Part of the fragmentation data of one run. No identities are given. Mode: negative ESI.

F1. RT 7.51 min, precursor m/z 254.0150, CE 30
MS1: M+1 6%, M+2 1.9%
high (over 30%): 61.9872

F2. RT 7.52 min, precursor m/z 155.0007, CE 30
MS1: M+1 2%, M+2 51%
high (over 30%): 59.0127

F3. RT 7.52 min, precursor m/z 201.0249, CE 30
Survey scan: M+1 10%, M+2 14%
mid (5 to 30%): 157.0348	201.0249 | high (over 30%): 59.0127

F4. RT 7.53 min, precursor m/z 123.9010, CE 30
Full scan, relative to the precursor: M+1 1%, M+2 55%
low (up to 5%): 123.9882 | high (over 30%): 123.9011

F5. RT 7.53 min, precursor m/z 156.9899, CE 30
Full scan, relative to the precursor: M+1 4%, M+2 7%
high (over 30%): 59.0127

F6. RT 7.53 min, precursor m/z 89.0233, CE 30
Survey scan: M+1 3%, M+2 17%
low (up to 5%): 62.0024	71.0127	87.0077 | high (over 30%): 89.0233

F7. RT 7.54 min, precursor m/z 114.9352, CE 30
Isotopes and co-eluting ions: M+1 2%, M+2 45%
low (up to 5%): 114.8555	114.9117	115.0122	115.0175	115.0289 | high (over 30%): 114.9352

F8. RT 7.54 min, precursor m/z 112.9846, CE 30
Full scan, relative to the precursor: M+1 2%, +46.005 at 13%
mid (5 to 30%): 112.9840 | high (over 30%): 68.9946

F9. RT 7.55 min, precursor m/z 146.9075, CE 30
mid (5 to 30%): 57.9745	146.9073 | high (over 30%): 61.9872

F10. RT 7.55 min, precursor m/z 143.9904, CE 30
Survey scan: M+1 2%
low (up to 5%): 61.9555	74.0237 | mid (5 to 30%): 71.0127	72.0161	125.9902 | high (over 30%): 61.9872

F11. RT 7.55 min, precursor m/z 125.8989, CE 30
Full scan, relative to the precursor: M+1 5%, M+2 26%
low (up to 5%): 125.8076	125.9877	125.9938 | high (over 30%): 125.8989

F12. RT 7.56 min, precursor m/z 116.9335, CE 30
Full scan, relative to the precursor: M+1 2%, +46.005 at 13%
low (up to 5%): 71.0491	90.0167	99.9247 | high (over 30%): 116.9334

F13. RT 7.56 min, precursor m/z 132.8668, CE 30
low (up to 5%): 132.8963	132.9284	133.0397 | high (over 30%): 132.8668

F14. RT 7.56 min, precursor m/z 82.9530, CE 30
low (up to 5%): 66.9581 | high (over 30%): 82.9530

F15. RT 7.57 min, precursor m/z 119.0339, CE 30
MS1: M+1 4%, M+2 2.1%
high (over 30%): 58.3045	61.9872	77.5155	94.0288	96.7591	105.9678	109.5341

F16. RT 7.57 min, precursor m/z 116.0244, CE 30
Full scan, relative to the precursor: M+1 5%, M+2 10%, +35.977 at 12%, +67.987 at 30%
low (up to 5%): 65.0134 | mid (5 to 30%): 89.0134 | high (over 30%): 116.0244

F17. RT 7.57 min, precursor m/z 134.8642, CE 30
low (up to 5%): 134.8353	135.0301	135.0438	135.0497 | high (over 30%): 134.8646

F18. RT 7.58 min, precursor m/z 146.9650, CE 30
mid (5 to 30%): 57.9746 | high (over 30%): 61.9872

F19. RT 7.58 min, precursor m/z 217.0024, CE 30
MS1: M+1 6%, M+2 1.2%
high (over 30%): 59.0127	174.9917	217.0026

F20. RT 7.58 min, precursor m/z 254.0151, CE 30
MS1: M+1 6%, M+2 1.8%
high (over 30%): 61.9873

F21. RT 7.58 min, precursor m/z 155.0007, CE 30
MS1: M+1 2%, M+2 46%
high (over 30%): 59.0127

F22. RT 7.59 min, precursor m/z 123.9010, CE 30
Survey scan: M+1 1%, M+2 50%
low (up to 5%): 123.8119	123.9931 | high (over 30%): 123.9011

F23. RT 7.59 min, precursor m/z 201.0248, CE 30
mid (5 to 30%): 157.0348 | high (over 30%): 59.0127	201.0249

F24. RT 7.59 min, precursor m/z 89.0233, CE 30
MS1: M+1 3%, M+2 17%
low (up to 5%): 54.0536	62.0025	71.0127	87.0077 | high (over 30%): 89.0233

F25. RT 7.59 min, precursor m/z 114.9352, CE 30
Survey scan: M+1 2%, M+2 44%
low (up to 5%): 114.8562	115.0291 | high (over 30%): 114.9353

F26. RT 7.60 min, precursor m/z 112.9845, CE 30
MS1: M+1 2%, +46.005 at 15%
mid (5 to 30%): 112.9842 | high (over 30%): 68.9946

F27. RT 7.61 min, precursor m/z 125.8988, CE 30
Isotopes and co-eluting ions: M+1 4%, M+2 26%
low (up to 5%): 125.8067	125.9883 | high (over 30%): 125.8990

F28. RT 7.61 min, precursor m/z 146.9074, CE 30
mid (5 to 30%): 57.9745	146.9074 | high (over 30%): 61.9873

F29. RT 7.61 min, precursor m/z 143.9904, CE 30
low (up to 5%): 54.0056	116.0242 | mid (5 to 30%): 72.0161	125.9903 | high (over 30%): 61.9873

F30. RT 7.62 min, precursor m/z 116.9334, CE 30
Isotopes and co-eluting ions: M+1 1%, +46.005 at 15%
low (up to 5%): 90.0086	90.0168	99.9247 | high (over 30%): 116.9334

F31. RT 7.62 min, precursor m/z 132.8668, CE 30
low (up to 5%): 132.9284	133.0396 | high (over 30%): 132.8668

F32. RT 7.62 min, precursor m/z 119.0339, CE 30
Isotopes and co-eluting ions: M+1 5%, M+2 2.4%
mid (5 to 30%): 53.9877	71.9144	93.0336 | high (over 30%): 61.9872	79.9561	94.0288

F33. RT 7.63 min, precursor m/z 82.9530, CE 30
low (up to 5%): 66.9581 | high (over 30%): 82.9530

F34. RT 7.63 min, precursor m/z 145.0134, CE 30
high (over 30%): 71.0127	74.0235	99.0805	101.0709	115.0024	137.8955	145.0138

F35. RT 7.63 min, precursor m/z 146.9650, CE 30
mid (5 to 30%): 57.9746 | high (over 30%): 61.9872

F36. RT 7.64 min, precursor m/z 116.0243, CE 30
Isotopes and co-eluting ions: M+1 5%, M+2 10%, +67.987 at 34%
low (up to 5%): 65.0134 | mid (5 to 30%): 89.0134 | high (over 30%): 116.0244

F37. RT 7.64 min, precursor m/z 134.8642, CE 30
low (up to 5%): 134.8934	134.9635	135.0303	135.0435	135.0495 | high (over 30%): 134.8647

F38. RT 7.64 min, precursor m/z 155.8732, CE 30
mid (5 to 30%): 60.0161 | high (over 30%): 57.9746	59.0127	155.8733

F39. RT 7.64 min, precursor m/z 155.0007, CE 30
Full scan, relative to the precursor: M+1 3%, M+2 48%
high (over 30%): 59.0127

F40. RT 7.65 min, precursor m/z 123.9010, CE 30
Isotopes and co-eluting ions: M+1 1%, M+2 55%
high (over 30%): 123.9011

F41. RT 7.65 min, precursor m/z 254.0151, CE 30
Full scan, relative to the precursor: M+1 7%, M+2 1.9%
high (over 30%): 61.9872

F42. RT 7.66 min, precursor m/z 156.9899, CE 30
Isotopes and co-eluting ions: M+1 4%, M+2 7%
high (over 30%): 59.0127

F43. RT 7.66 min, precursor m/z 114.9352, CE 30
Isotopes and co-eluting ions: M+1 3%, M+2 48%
low (up to 5%): 71.0491 | high (over 30%): 114.9353

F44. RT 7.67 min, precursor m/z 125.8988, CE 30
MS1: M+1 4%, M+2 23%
low (up to 5%): 125.8066	125.9251	125.9882 | high (over 30%): 125.8989

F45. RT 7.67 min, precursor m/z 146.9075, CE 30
mid (5 to 30%): 57.9745	146.9075 | high (over 30%): 61.9872

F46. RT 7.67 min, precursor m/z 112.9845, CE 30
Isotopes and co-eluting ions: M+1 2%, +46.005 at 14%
mid (5 to 30%): 112.9841 | high (over 30%): 68.9946

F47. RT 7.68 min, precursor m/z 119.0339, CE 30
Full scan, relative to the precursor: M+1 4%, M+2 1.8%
high (over 30%): 59.0127	59.0834	61.9872	65.0543	69.0306	75.0078	88.0525	119.0341

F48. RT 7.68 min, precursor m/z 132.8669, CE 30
low (up to 5%): 132.8951	132.9284	132.9643	133.0398 | high (over 30%): 132.8669

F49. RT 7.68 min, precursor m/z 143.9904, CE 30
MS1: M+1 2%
low (up to 5%): 116.0058	141.9854 | mid (5 to 30%): 71.0128	72.0161	125.9903 | high (over 30%): 61.9873

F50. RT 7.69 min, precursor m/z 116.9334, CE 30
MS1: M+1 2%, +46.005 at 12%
low (up to 5%): 71.0491	73.0283	90.0086	90.0168	99.9246 | high (over 30%): 116.9334

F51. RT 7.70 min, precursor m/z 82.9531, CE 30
low (up to 5%): 55.0178	66.9581 | high (over 30%): 82.9531

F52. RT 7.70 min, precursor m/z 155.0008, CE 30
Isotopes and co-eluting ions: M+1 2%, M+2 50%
high (over 30%): 59.0127

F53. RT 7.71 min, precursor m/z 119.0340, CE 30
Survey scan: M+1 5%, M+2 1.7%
high (over 30%): 61.9871	83.0511	91.0458	94.0286	105.1156

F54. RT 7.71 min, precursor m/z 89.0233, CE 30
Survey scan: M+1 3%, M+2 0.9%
low (up to 5%): 71.0128	87.0078 | high (over 30%): 89.0234

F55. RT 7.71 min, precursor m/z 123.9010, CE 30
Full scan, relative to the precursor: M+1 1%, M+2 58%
high (over 30%): 123.9011

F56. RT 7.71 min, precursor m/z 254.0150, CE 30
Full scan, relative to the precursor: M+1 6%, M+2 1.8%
high (over 30%): 61.9872

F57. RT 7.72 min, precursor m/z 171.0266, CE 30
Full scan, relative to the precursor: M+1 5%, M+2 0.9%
high (over 30%): 89.0234

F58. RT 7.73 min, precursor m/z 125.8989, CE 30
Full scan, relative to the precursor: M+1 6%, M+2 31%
low (up to 5%): 125.8076	125.9883 | high (over 30%): 125.8989

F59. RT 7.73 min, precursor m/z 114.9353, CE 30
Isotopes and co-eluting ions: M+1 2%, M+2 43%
low (up to 5%): 114.8556	114.9584	115.0129	115.0182	115.0291 | high (over 30%): 114.9353

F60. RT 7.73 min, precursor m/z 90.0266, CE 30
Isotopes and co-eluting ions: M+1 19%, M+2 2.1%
low (up to 5%): 72.0162	88.0110 | high (over 30%): 90.0267

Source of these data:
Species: Mus musculus
Instrument: Thermo Q Exactive HF-X Orbitrap
Preparation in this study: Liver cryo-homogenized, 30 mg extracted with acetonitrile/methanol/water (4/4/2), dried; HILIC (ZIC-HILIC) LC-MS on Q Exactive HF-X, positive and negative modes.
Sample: treatment: fed (control); method: HILIC negative mode; extract: acetonitrile/methanol/water 4/4/2; genotype: wild type; material: Liver
Data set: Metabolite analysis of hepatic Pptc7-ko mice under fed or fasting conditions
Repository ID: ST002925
